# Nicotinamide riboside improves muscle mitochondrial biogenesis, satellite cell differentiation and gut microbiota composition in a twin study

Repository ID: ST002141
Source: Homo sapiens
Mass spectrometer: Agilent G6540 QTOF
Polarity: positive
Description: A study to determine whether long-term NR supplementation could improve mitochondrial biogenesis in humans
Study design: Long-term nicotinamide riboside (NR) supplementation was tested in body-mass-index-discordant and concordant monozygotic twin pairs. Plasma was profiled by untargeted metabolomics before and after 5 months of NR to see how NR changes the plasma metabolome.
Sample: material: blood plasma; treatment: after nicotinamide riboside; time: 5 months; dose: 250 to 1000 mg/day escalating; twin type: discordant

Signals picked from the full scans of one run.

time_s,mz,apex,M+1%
55,156.138,6.7e3,-
55,453.344,1.1e4,32
55,809.652,7.7e3,53
55,799.668,5.0e3,47
55,416.337,4.6e3,22
56,308.166,6.0e5,21
56,288.218,1.4e5,17
56,141.070,4.2e4,12
56,785.652,2.0e4,52
56,115.054,7.5e3,-
57,310.202,4.9e4,18
57,783.635,4.5e3,-
57,414.321,3.4e3,28
57,466.248,3.2e3,54
57,150.059,1.7e4,-
57,121.051,7.3e3,-
57,759.631,7.2e3,-
57,86.060,6.4e3,-
57,190.144,4.7e3,-
57,276.197,2.6e3,21
58,757.622,1.3e4,-
58,116.107,5.9e3,-
58,412.305,3.1e3,37
58,202.181,2.6e3,-
59,666.333,5.6e4,33
59,342.185,8.4e3,49
59,199.108,3.9e3,-
59,103.955,2.6e3,-
60,729.591,5.7e4,45
60,731.604,2.7e4,38
60,388.305,9.4e3,26
60,727.574,8.6e3,42
60,146.980,5.5e3,-
60,116.071,5.3e3,-
60,241.093,2.8e3,-
60,284.295,2.8e3,-
60,386.290,8.8e3,22
60,717.590,4.6e3,33
61,725.557,3.1e3,44
61,144.138,3.0e3,-
